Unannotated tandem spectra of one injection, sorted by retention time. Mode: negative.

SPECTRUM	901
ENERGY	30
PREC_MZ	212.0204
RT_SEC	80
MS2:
92.049 ... 30; 134.027 ... 6;
136.043 ... 25; 141.001 ... 29;
146.096 ... 50; 148.112 ... 100;
156.011 ... 21
END

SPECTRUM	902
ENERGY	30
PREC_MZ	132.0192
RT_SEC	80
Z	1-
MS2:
77.013 ... 100; 86.518 ... 25;
91.029 ... 87; 111.504 ... 23
END

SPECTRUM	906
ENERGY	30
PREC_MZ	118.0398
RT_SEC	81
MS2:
81.879 ... 6; 91.029 ... 35;
100.925 ... 29; 118.040 ... 100
END

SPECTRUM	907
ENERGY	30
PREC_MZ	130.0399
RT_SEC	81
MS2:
70.112 ... 10; 79.261 ... 9;
88.264 ... 8; 89.013 ... 38;
93.928 ... 8; 130.040 ... 100
END

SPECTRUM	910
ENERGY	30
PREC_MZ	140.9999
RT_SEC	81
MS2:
77.101 ... 100; 95.962 ... 83
END

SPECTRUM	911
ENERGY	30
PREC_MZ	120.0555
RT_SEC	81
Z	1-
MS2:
102.663 ... 5; 105.155 ... 5;
120.056 ... 100
END

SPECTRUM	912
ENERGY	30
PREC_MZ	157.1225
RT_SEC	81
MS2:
89.013 ... 3; 91.029 ... 3;
93.053 ... 2; 98.938 ... 18;
113.096 ... 2; 113.925 ... 56;
114.933 ... 2; 116.024 ... 4;
130.040 ... 13; 157.122 ... 100
END

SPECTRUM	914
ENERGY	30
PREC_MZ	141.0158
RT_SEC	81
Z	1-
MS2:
98.056 ... 17; 141.020 ... 100
END

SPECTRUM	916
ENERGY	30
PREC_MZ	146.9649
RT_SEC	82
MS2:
71.052 ... 87; 75.106 ... 100;
80.058 ... 81; 84.086 ... 77;
98.086 ... 80; 101.880 ... 91;
107.859 ... 95; 112.153 ... 87;
120.893 ... 79; 130.898 ... 81
END

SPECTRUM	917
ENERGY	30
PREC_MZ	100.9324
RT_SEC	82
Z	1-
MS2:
99.925 ... 83; 100.932 ... 100
END

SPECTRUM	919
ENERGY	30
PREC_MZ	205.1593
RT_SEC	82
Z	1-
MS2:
99.005 ... 1; 205.159 ... 100
END

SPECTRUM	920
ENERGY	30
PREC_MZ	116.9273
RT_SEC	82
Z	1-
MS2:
90.008 ... 3; 99.925 ... 24;
116.927 ... 100
END

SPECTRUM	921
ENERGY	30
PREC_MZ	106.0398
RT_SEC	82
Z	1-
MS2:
106.040 ... 100
END

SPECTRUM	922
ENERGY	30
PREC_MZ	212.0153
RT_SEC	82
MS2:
92.049 ... 28; 134.027 ... 6;
136.043 ... 20; 141.000 ... 28;
146.096 ... 47; 148.112 ... 100;
156.012 ... 19
END

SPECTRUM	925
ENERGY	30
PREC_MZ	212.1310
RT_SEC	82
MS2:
92.049 ... 29; 134.027 ... 6;
136.043 ... 21; 141.000 ... 29;
146.097 ... 41; 148.112 ... 100;
156.011 ... 17
END

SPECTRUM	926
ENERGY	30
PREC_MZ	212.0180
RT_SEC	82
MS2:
92.049 ... 30; 136.043 ... 21;
141.000 ... 29; 146.096 ... 45;
148.112 ... 100; 156.012 ... 18
END

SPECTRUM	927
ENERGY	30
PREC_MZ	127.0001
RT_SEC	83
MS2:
72.061 ... 73; 85.066 ... 95;
88.034 ... 100; 107.845 ... 83;
109.092 ... 88; 113.077 ... 86;
116.010 ... 84; 123.070 ... 85
END

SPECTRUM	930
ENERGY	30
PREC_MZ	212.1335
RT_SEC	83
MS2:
92.049 ... 32; 134.027 ... 5;
136.043 ... 22; 141.000 ... 32;
146.096 ... 44; 148.112 ... 100;
156.011 ... 23
END

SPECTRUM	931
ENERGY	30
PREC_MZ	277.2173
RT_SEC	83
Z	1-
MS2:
93.921 ... 1; 127.000 ... 2;
233.226 ... 1; 277.217 ... 100
END

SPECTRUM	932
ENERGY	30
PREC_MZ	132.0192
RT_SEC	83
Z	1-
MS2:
77.013 ... 100; 91.029 ... 99;
102.485 ... 23; 106.314 ... 25
END

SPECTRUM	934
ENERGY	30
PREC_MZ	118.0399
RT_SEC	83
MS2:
91.029 ... 60; 100.925 ... 44;
111.966 ... 9; 118.040 ... 100
END

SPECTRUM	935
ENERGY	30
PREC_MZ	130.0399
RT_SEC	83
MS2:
89.013 ... 38; 116.053 ... 9;
130.040 ... 100
END

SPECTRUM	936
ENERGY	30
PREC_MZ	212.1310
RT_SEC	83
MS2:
92.049 ... 28; 134.027 ... 7;
136.043 ... 22; 141.000 ... 35;
146.096 ... 48; 148.112 ... 100;
156.012 ... 19
END

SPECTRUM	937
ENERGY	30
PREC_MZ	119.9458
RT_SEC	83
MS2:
76.742 ... 89; 78.748 ... 95;
82.707 ... 88; 92.144 ... 93;
119.945 ... 100
END

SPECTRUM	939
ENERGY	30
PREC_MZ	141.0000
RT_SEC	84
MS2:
78.776 ... 100; 86.095 ... 85;
125.589 ... 86
END

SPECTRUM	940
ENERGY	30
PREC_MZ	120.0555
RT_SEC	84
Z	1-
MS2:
98.149 ... 6; 120.055 ... 100
END

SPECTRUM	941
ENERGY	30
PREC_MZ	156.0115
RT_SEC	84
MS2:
78.972 ... 2; 92.049 ... 41;
99.052 ... 1; 129.045 ... 2;
156.011 ... 100
END

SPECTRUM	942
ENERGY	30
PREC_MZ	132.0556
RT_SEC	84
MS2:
74.100 ... 13; 77.013 ... 60;
91.029 ... 36; 105.045 ... 22;
127.853 ... 14; 132.056 ... 100
END

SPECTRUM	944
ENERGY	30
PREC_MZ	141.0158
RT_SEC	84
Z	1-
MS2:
72.187 ... 20; 103.808 ... 19;
141.020 ... 100
END

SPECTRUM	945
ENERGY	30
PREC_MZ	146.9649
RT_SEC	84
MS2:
80.756 ... 90; 87.705 ... 100;
111.607 ... 74; 111.710 ... 80
END

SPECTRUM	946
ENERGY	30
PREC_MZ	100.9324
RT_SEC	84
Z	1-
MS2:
83.293 ... 2; 100.932 ... 100
END

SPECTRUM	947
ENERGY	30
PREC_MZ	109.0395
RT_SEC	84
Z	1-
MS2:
82.029 ... 22; 85.869 ... 11;
109.040 ... 100
END

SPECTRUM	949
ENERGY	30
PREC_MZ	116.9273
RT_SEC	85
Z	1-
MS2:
90.008 ... 3; 99.925 ... 22;
116.927 ... 100
END

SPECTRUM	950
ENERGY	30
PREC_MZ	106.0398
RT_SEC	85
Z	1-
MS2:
73.169 ... 2; 79.029 ... 2;
106.040 ... 100
END

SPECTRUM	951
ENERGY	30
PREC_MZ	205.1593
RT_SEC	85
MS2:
135.933 ... 1; 162.110 ... 1;
162.892 ... 1; 166.971 ... 1;
205.159 ... 100
END

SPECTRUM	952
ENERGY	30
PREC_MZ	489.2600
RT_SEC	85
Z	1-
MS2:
205.160 ... 5; 220.751 ... 1;
262.305 ... 1; 283.111 ... 6;
461.750 ... 1; 478.884 ... 1;
489.260 ... 100
END

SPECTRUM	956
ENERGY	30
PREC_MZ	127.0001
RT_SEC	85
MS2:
98.980 ... 100
END

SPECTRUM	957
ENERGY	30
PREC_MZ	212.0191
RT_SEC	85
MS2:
92.049 ... 31; 134.027 ... 5;
136.043 ... 24; 141.001 ... 30;
146.097 ... 46; 148.112 ... 100;
156.011 ... 19
END

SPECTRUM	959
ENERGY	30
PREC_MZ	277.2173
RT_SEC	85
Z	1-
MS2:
112.984 ... 1; 218.171 ... 1;
277.217 ... 100
END

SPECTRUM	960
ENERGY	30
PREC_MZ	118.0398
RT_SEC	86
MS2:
72.876 ... 7; 91.029 ... 44;
100.925 ... 13; 118.040 ... 100
END

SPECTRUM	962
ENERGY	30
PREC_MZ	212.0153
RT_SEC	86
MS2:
92.049 ... 27; 136.043 ... 20;
141.000 ... 30; 146.097 ... 43;
148.112 ... 100; 156.012 ... 21;
212.015 ... 7
END

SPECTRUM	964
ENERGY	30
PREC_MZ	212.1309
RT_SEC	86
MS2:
92.049 ... 30; 134.027 ... 6;
136.043 ... 21; 141.001 ... 32;
146.097 ... 42; 148.112 ... 100;
156.011 ... 19
END

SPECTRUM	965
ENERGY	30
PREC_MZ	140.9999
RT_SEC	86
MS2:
80.940 ... 79; 81.519 ... 82;
84.621 ... 93; 114.009 ... 100;
130.764 ... 83
END

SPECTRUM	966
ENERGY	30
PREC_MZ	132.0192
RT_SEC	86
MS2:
77.013 ... 100; 84.961 ... 22;
91.029 ... 96
END

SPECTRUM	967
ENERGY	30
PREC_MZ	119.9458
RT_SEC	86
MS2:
119.923 ... 6; 119.946 ... 6;
120.019 ... 9; 120.056 ... 100
END

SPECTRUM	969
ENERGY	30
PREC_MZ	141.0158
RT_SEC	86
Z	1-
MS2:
77.089 ... 29; 114.009 ... 48;
115.158 ... 24; 141.019 ... 100
END

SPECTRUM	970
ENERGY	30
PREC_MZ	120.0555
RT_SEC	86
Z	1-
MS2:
111.313 ... 6; 118.006 ... 5;
120.056 ... 100
END

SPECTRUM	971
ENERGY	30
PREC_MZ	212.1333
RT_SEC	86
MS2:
92.049 ... 34; 136.043 ... 20;
141.000 ... 30; 146.096 ... 46;
148.112 ... 100; 156.011 ... 22
END

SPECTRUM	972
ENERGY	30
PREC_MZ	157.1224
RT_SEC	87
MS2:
74.960 ... 2; 89.013 ... 4;
91.029 ... 3; 93.052 ... 2;
98.938 ... 19; 113.925 ... 48;
116.024 ... 3; 130.040 ... 11;
157.123 ... 100
END

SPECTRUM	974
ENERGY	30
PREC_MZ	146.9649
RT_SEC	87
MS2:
72.595 ... 92; 73.753 ... 84;
95.735 ... 95; 98.111 ... 100
END

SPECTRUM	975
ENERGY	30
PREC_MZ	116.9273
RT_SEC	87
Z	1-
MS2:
73.028 ... 1; 90.008 ... 4;
99.925 ... 23; 116.927 ... 100
END

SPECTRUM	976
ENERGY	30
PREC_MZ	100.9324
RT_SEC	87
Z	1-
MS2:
75.785 ... 2; 95.404 ... 2;
100.932 ... 100
END

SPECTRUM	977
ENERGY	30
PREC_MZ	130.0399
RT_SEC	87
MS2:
80.021 ... 14; 89.013 ... 66;
130.040 ... 100
END

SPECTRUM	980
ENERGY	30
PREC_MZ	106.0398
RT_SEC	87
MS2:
71.110 ... 3; 95.370 ... 3;
106.040 ... 100
END

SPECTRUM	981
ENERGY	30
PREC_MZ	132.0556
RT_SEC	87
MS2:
77.013 ... 46; 91.029 ... 30;
132.056 ... 100
END

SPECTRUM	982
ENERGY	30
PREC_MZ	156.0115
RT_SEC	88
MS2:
78.972 ... 1; 79.980 ... 2;
92.049 ... 38; 110.127 ... 1;
129.045 ... 3; 156.012 ... 100
END

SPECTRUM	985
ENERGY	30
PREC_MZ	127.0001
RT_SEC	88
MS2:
97.529 ... 99; 122.805 ... 100
END

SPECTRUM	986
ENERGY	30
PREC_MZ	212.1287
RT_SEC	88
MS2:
92.049 ... 28; 134.027 ... 6;
136.043 ... 21; 141.000 ... 30;
146.096 ... 45; 148.112 ... 100;
156.011 ... 19
END

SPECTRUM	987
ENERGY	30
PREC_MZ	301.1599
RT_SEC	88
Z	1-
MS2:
107.029 ... 1; 121.840 ... 1;
275.761 ... 1; 286.137 ... 1;
301.160 ... 100
END

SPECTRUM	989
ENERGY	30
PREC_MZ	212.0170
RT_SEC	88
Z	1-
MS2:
92.049 ... 27; 134.027 ... 6;
136.043 ... 19; 141.001 ... 29;
146.096 ... 45; 148.112 ... 100;
156.012 ... 21
END

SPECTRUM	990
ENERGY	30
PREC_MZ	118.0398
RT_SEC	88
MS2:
91.029 ... 65; 92.104 ... 7;
100.925 ... 30; 118.040 ... 100
END

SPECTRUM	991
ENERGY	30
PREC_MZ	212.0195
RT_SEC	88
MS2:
92.049 ... 32; 134.027 ... 5;
136.043 ... 23; 141.000 ... 30;
146.096 ... 47; 148.112 ... 100;
156.012 ... 18
END

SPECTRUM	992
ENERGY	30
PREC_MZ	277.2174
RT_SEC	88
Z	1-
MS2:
176.693 ... 2; 204.355 ... 2;
213.374 ... 2; 220.725 ... 3;
220.745 ... 3; 269.465 ... 3;
277.217 ... 100
END

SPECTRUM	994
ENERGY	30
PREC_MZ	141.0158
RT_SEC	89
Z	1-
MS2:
91.794 ... 50; 128.151 ... 48;
141.020 ... 100
END

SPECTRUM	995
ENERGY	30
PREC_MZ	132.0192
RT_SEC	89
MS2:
77.013 ... 58; 91.029 ... 100;
132.019 ... 45
END

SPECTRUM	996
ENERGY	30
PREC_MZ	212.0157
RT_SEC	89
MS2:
92.049 ... 30; 134.027 ... 7;
136.043 ... 21; 141.000 ... 31;
146.097 ... 47; 148.112 ... 100;
156.012 ... 21; 212.012 ... 6
END

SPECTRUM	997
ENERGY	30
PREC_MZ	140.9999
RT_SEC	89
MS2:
76.386 ... 78; 114.008 ... 92;
114.800 ... 82; 136.698 ... 100
END

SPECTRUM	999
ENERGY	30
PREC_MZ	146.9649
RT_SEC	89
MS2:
72.929 ... 86; 74.919 ... 78;
78.096 ... 100; 80.115 ... 81;
87.031 ... 79; 88.867 ... 80;
88.983 ... 87; 92.033 ... 91;
99.126 ... 86; 113.039 ... 80
END

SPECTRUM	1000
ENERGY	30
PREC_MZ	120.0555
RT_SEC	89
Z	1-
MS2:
96.521 ... 5; 96.762 ... 5;
120.056 ... 100
END

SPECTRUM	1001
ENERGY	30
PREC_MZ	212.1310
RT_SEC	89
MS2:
92.049 ... 29; 134.027 ... 6;
136.043 ... 20; 141.000 ... 32;
146.096 ... 46; 148.112 ... 100;
156.011 ... 23
END

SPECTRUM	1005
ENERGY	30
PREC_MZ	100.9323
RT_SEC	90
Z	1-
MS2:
72.903 ... 3; 91.909 ... 2;
100.932 ... 100
END

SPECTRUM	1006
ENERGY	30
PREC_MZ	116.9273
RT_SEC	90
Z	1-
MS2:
90.008 ... 1; 99.925 ... 23;
116.927 ... 100
END

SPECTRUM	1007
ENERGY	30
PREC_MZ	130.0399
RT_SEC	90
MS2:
89.014 ... 20; 96.994 ... 8;
127.165 ... 10; 130.040 ... 100
END

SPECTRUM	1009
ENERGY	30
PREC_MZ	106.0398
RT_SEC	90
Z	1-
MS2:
74.156 ... 2; 88.819 ... 2;
89.596 ... 2; 102.894 ... 2;
106.040 ... 100
END

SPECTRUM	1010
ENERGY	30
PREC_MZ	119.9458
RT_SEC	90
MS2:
72.462 ... 100
END

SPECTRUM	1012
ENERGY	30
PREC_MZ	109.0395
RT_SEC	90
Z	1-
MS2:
82.029 ... 15; 109.040 ... 100
END

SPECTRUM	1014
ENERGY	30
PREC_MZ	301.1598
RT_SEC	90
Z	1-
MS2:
218.746 ... 1; 286.135 ... 1;
301.160 ... 100
END

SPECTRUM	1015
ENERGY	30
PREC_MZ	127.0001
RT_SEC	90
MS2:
96.953 ... 100
END

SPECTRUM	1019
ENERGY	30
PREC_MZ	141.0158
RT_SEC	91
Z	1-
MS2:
98.125 ... 20; 141.019 ... 100
END

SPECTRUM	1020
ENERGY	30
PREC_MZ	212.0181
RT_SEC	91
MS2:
92.049 ... 25; 136.043 ... 19;
141.000 ... 29; 146.096 ... 43;
148.112 ... 100; 156.011 ... 20
END

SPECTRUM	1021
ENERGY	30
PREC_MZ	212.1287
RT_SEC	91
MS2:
92.049 ... 30; 136.043 ... 23;
141.000 ... 32; 146.097 ... 50;
148.112 ... 100; 156.011 ... 23
END

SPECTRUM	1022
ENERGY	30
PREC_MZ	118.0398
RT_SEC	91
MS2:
91.029 ... 71; 100.925 ... 35;
118.040 ... 100
END

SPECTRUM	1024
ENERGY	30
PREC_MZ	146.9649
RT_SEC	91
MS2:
76.820 ... 100; 114.513 ... 100;
134.733 ... 92
END

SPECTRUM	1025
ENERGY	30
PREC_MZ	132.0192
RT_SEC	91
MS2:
77.013 ... 100; 81.921 ... 19;
85.083 ... 20; 91.029 ... 39;
100.857 ... 20; 106.111 ... 22;
132.019 ... 36
END

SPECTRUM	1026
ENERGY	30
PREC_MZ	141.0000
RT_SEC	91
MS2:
99.666 ... 83; 101.417 ... 81;
107.604 ... 89; 114.008 ... 100
END

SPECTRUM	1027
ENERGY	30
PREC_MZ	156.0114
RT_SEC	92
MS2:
78.972 ... 1; 79.980 ... 2;
92.049 ... 41; 129.044 ... 3;
156.012 ... 100
END

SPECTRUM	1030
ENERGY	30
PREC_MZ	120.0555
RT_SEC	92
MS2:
71.417 ... 4; 74.837 ... 4;
77.505 ... 4; 101.575 ... 5;
120.056 ... 100
END

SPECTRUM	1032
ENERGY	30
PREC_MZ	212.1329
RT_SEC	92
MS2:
92.049 ... 25; 136.043 ... 19;
141.001 ... 30; 146.097 ... 42;
148.112 ... 100; 156.012 ... 20
END

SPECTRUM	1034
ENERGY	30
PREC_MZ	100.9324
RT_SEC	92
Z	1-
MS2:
79.348 ... 2; 100.932 ... 100
END

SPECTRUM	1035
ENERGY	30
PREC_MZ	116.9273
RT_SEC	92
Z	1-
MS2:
90.008 ... 4; 99.924 ... 23;
116.927 ... 100
END

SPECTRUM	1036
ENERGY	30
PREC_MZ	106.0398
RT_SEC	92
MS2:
73.086 ... 2; 106.040 ... 100
END

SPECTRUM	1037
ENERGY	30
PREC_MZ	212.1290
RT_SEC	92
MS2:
92.049 ... 30; 136.043 ... 22;
141.000 ... 35; 146.097 ... 46;
148.112 ... 100; 156.012 ... 23
END

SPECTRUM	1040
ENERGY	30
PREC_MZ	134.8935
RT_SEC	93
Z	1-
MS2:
101.534 ... 2; 104.270 ... 2;
129.293 ... 2; 134.894 ... 100
END

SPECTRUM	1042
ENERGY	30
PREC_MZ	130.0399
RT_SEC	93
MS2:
89.014 ... 35; 91.702 ... 8;
97.443 ... 8; 130.040 ... 100
END

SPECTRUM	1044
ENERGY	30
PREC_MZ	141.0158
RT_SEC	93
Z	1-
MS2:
79.109 ... 17; 114.008 ... 19;
141.020 ... 100
END

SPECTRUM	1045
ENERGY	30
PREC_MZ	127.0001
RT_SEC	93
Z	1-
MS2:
95.312 ... 100
END

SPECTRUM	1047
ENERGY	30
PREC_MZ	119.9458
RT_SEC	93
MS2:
92.024 ... 100; 119.946 ... 99
END

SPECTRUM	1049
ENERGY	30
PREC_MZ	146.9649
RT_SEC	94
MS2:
76.223 ... 83; 110.730 ... 84;
130.161 ... 100
END

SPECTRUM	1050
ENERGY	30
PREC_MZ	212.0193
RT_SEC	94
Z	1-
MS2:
92.049 ... 29; 134.027 ... 6;
136.043 ... 22; 141.000 ... 28;
146.096 ... 45; 148.112 ... 100;
156.011 ... 21
END

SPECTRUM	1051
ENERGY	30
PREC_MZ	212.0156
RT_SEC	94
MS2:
92.049 ... 31; 134.027 ... 7;
136.043 ... 20; 141.000 ... 31;
146.096 ... 41; 148.112 ... 100;
156.012 ... 21; 212.014 ... 8
END

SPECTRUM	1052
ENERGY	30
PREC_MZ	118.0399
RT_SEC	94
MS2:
91.029 ... 34; 100.925 ... 18;
118.040 ... 100
END

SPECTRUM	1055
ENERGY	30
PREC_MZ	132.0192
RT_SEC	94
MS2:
77.013 ... 100; 91.029 ... 84;
98.939 ... 20; 128.010 ... 19;
132.020 ... 24
END

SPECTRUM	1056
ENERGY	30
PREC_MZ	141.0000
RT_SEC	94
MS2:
79.915 ... 78; 114.009 ... 100
END

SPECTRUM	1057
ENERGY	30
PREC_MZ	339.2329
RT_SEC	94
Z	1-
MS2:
72.976 ... 1; 92.927 ... 1;
116.972 ... 1; 174.992 ... 5;
188.971 ... 1; 240.091 ... 1;
339.235 ... 100
END

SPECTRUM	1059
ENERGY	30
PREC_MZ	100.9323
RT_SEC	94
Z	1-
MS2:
91.127 ... 2; 98.965 ... 2;
100.932 ... 100
END

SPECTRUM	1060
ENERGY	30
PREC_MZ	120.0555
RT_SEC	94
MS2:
72.318 ... 5; 88.264 ... 5;
96.649 ... 5; 120.055 ... 100
END

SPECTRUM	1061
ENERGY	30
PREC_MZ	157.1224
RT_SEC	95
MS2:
74.961 ... 2; 89.013 ... 6;
93.052 ... 2; 98.938 ... 14;
109.912 ... 2; 113.925 ... 45;
114.933 ... 2; 116.024 ... 2;
130.040 ... 7; 157.122 ... 100
END

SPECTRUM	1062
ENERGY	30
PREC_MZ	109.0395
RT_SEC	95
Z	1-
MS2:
74.949 ... 12; 81.045 ... 12;
82.028 ... 26; 109.040 ... 100
END

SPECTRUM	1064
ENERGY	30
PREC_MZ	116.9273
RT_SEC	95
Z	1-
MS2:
90.008 ... 4; 99.925 ... 24;
101.925 ... 1; 116.927 ... 100
END

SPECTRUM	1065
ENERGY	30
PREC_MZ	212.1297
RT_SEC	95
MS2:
92.049 ... 30; 134.027 ... 7;
136.043 ... 22; 141.000 ... 28;
146.097 ... 44; 148.112 ... 100;
156.012 ... 20
END

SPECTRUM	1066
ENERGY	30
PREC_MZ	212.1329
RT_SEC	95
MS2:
92.049 ... 29; 136.043 ... 22;
141.000 ... 33; 146.096 ... 47;
148.112 ... 100; 156.011 ... 23;
212.135 ... 7
END

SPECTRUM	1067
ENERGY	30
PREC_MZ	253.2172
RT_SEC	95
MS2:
158.991 ... 1; 253.217 ... 100
END

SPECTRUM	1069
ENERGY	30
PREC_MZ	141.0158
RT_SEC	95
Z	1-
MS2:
70.159 ... 79; 100.788 ... 95;
128.947 ... 100
END

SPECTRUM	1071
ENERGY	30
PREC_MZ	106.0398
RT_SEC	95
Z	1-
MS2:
106.040 ... 100
END

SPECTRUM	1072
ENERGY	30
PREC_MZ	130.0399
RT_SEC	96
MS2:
77.417 ... 9; 89.013 ... 44;
90.019 ... 10; 90.646 ... 12;
100.679 ... 9; 130.040 ... 100
END

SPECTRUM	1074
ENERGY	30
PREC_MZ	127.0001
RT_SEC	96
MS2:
93.048 ... 100
END

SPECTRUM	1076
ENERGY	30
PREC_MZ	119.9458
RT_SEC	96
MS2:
73.792 ... 81; 119.946 ... 100
END

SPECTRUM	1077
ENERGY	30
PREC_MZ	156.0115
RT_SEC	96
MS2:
77.942 ... 1; 79.980 ... 1;
92.049 ... 38; 93.034 ... 1;
129.044 ... 2; 156.012 ... 100
END

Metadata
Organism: Homo sapiens
MS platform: Thermo Q Exactive HF hybrid Orbitrap
Material: iPSC-derived cardiomyocytes
Method: reversed phase C18, negative mode
Mass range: lowmz
Time: 6 days
Treatment: fatty acid supplementation
Genotype: HADHA mutant
Study: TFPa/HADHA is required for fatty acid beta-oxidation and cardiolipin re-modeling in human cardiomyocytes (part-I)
